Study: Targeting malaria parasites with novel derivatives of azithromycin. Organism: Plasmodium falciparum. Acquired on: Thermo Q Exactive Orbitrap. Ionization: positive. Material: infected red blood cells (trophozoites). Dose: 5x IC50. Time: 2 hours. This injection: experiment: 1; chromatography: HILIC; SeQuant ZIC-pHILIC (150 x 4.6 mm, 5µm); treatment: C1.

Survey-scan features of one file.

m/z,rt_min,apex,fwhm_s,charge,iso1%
244.097,22.66,3.5e4,22,-,-
293.218,22.67,1.2e5,11,1,13
283.037,22.67,3.7e4,21,-,-
289.055,22.67,3.5e4,23,-,-
451.122,22.67,2.6e4,15,-,-
191.077,22.69,1.4e5,20,1,8
191.102,22.69,3.6e4,18,-,-
225.052,22.71,6.1e4,21,-,-
129.102,22.71,4.6e4,15,-,-
353.146,22.71,3.6e4,11,-,-
331.165,22.71,3.6e4,13,-,-
203.070,22.71,3.1e4,17,-,-
305.019,22.76,3.1e4,23,-,-
100.112,22.78,3.7e4,27,-,-
212.112,23.07,3.3e4,18,-,-
100.112,23.09,3.2e4,43,-,-
255.097,23.26,3.5e4,36,-,-
164.930,23.31,3.2e4,69,-,-
142.939,23.31,2.5e4,129,-,-
212.112,23.36,3.0e4,20,-,-
198.906,23.41,3.0e4,174,-,-
195.968,23.45,2.9e4,191,-,-
97.991,23.48,7.3e4,7,-,-
218.984,23.53,3.2e4,137,-,-
97.991,23.59,8.1e4,14,-,-
217.950,23.59,3.3e4,159,-,-
100.112,23.72,2.9e4,31,-,-
97.991,23.96,7.8e4,17,-,-
176.116,24.05,6.0e4,28,-,-
175.135,24.05,3.3e4,28,-,-
175.145,24.07,3.2e4,6,-,-
175.098,24.07,2.8e4,11,-,-
197.101,24.12,5.2e4,22,-,-
175.089,24.15,3.5e4,10,-,-
100.112,24.34,2.6e4,7,-,-
100.112,24.46,2.7e4,6,-,-
97.991,24.57,8.2e4,39,-,-
96.957,24.88,2.9e4,204,-,-
340.761,24.89,2.5e4,5,-,-
97.991,25.08,8.9e4,48,-,-
97.991,25.67,9.2e4,61,-,-
340.262,26.08,3.2e4,7,-,-
139.018,26.15,5.7e4,393,-,-
97.991,26.63,8.2e4,10,-,-
137.984,26.65,2.6e4,263,-,-
97.991,26.68,8.5e4,6,-,-
97.991,26.85,8.9e4,10,-,-
97.991,26.99,8.1e4,22,-,-
236.897,27.15,3.7e4,40,-,-
162.929,27.20,1.0e5,72,-,-
96.957,27.22,3.8e4,73,-,-
202.922,27.28,1.0e5,21,-,-
268.893,27.28,8.5e4,18,-,-
308.885,27.28,3.3e4,15,-,-
302.869,27.28,3.1e4,21,-,-
374.857,27.30,2.5e4,9,-,-
186.944,27.30,2.5e4,18,-,-
238.898,27.32,2.7e4,21,-,-
212.078,27.35,3.6e4,27,-,-
212.112,27.39,3.0e4,24,-,-
240.132,27.39,2.9e4,16,-,-
415.245,27.42,5.0e4,17,-,-
286.958,27.42,3.5e4,5,-,-
336.129,27.42,2.6e4,6,-,-
186.912,27.44,4.9e4,18,-,-
183.065,27.45,1.4e5,18,-,-
221.117,27.45,9.0e4,18,1,15
203.107,27.45,7.7e4,20,-,-
212.130,27.45,7.3e4,5,-,-
234.917,27.45,6.0e4,13,-,-
308.568,27.45,4.8e4,3,-,-
296.918,27.45,4.1e4,5,-,-
238.144,27.45,3.9e4,19,-,-
227.085,27.45,3.7e4,6,-,-
212.055,27.45,3.7e4,13,-,-
268.154,27.45,2.8e4,17,-,-
294.206,27.47,1.3e5,22,-,-
165.055,27.47,1.2e5,16,-,-
312.217,27.47,1.2e5,18,-,-
168.946,27.47,7.7e4,16,-,-
317.172,27.47,6.2e4,14,-,-
239.128,27.49,2.0e5,23,-,-
277.179,27.49,1.2e5,16,-,-
164.930,27.49,6.3e4,24,-,-
177.091,27.49,5.5e4,8,-,-
167.034,27.50,1.8e5,10,-,-
453.221,27.50,8.5e4,7,-,-
413.289,27.50,7.5e4,14,-,-
227.131,27.50,7.3e4,7,-,-
195.065,27.50,6.8e4,31,-,-
340.179,27.50,6.8e4,7,-,-
357.282,27.50,6.1e4,12,-,-
195.123,27.50,5.0e4,20,-,-
302.565,27.50,3.0e4,8,-,-
453.257,27.52,8.3e4,7,-,-
300.264,27.52,6.0e4,6,-,-
196.954,27.52,5.4e4,5,-,-
236.164,27.52,5.3e4,13,-,-
453.601,27.52,5.1e4,7,-,-
503.297,27.53,7.2e4,6,-,-
257.152,27.53,6.9e4,5,-,-
156.077,27.53,5.2e4,10,-,-
183.102,27.53,2.6e4,10,-,-
179.107,27.55,1.5e5,203,-,-
526.374,27.55,9.2e4,10,2,72
251.164,27.55,8.4e4,11,-,-
308.091,27.57,6.2e4,6,-,-
159.157,27.58,1.1e5,11,-,-
142.948,27.58,8.8e4,19,-,-
198.185,27.58,8.4e4,15,-,-
234.185,27.58,4.5e4,9,-,-
171.149,27.60,1.7e5,19,-,-
453.467,27.60,1.6e5,7,-,-
340.339,27.60,1.4e5,6,-,-
173.165,27.60,1.2e5,12,-,-
111.044,27.60,9.2e4,13,-,-
200.074,27.60,9.1e4,8,-,-
340.690,27.60,4.6e4,8,-,-
225.148,27.60,4.5e4,8,-,-
152.057,27.60,4.0e4,9,-,-
216.196,27.61,1.9e5,15,-,-
102.091,27.61,1.2e5,16,-,-
308.568,27.61,1.2e5,8,-,-
137.046,27.61,1.1e5,10,-,-
284.962,27.61,1.1e5,10,-,-
227.205,27.61,9.9e4,9,-,-
215.165,27.61,9.3e4,9,-,-
271.202,27.61,9.3e4,12,-,-
262.237,27.61,8.1e4,11,-,-
284.222,27.61,7.6e4,8,-,-
413.792,27.61,6.3e4,14,-,-
183.174,27.61,4.6e4,8,-,-
256.059,27.61,4.4e4,6,-,-
412.795,27.61,3.9e4,12,-,-
161.096,27.63,1.5e5,33,-,-
224.165,27.63,1.2e5,14,-,-
336.227,27.63,8.9e4,7,-,-
343.153,27.63,6.6e4,13,-,-
286.958,27.63,6.2e4,9,-,-
273.236,27.63,5.5e4,8,-,-
286.310,27.63,5.5e4,8,-,-
155.118,27.63,4.7e4,9,-,-
239.175,27.63,4.3e4,8,-,-
88.076,27.63,3.5e4,15,-,-
253.191,27.64,1.5e5,14,-,-
254.175,27.64,1.1e5,12,-,-
153.127,27.64,6.3e4,8,-,-
235.169,27.64,5.8e4,7,-,-
170.118,27.64,5.5e4,6,-,-
128.107,27.64,5.2e4,9,-,-
212.164,27.66,2.1e5,21,-,-
227.213,27.66,2.0e5,9,-,-
177.055,27.66,1.8e5,9,-,-
268.190,27.66,1.7e5,296,-,-
434.883,27.66,1.5e5,5,-,-
178.123,27.66,1.0e5,10,-,-
353.206,27.66,6.2e4,8,-,-
171.138,27.66,5.8e4,10,-,-
191.179,27.66,5.2e4,11,-,-
310.745,27.66,4.9e4,15,-,-
223.169,27.66,4.1e4,10,-,-
188.164,27.67,1.6e5,15,-,-
232.190,27.67,1.4e5,12,-,-
200.173,27.67,1.4e5,7,-,-
451.909,27.67,1.4e5,13,-,-
453.597,27.67,1.3e5,11,-,-
210.149,27.67,7.2e4,8,-,-
98.984,27.67,6.2e4,8,-,-
240.196,27.67,4.5e4,12,-,-
266.233,27.69,1.7e5,3,-,-
163.075,27.69,1.6e5,12,-,-
262.165,27.69,1.5e5,18,-,-
174.149,27.69,1.3e5,18,-,-
209.154,27.69,1.3e5,16,-,-
314.146,27.69,1.2e5,7,-,-
620.480,27.69,9.7e4,8,-,-
198.149,27.69,6.7e4,11,-,-
227.090,27.69,6.7e4,4,-,-
164.107,27.69,4.6e4,9,-,-
163.133,27.71,1.7e5,9,-,-
195.102,27.71,1.5e5,777,-,-
273.185,27.71,1.4e5,12,-,-
215.128,27.71,6.1e4,7,-,-
160.133,27.72,1.6e5,13,-,-
200.128,27.72,6.4e4,9,-,-
405.198,27.74,2.1e5,17,-,-
290.186,27.74,1.8e5,15,-,-
240.159,27.74,1.8e5,10,-,-
210.168,27.74,9.8e4,9,-,-
186.149,27.74,9.3e4,13,-,-
242.175,27.75,2.0e5,15,-,-
170.154,27.75,1.7e5,11,-,-
168.946,27.77,8.5e4,6,-,-
394.313,27.78,2.0e5,12,-,-
156.113,27.80,1.2e5,6,-,-
173.129,27.80,1.1e5,9,-,-
121.072,27.81,1.2e5,12,-,-
252.109,27.81,1.0e5,10,-,-
712.605,27.81,9.9e4,11,-,-
477.331,27.84,1.4e5,8,-,-
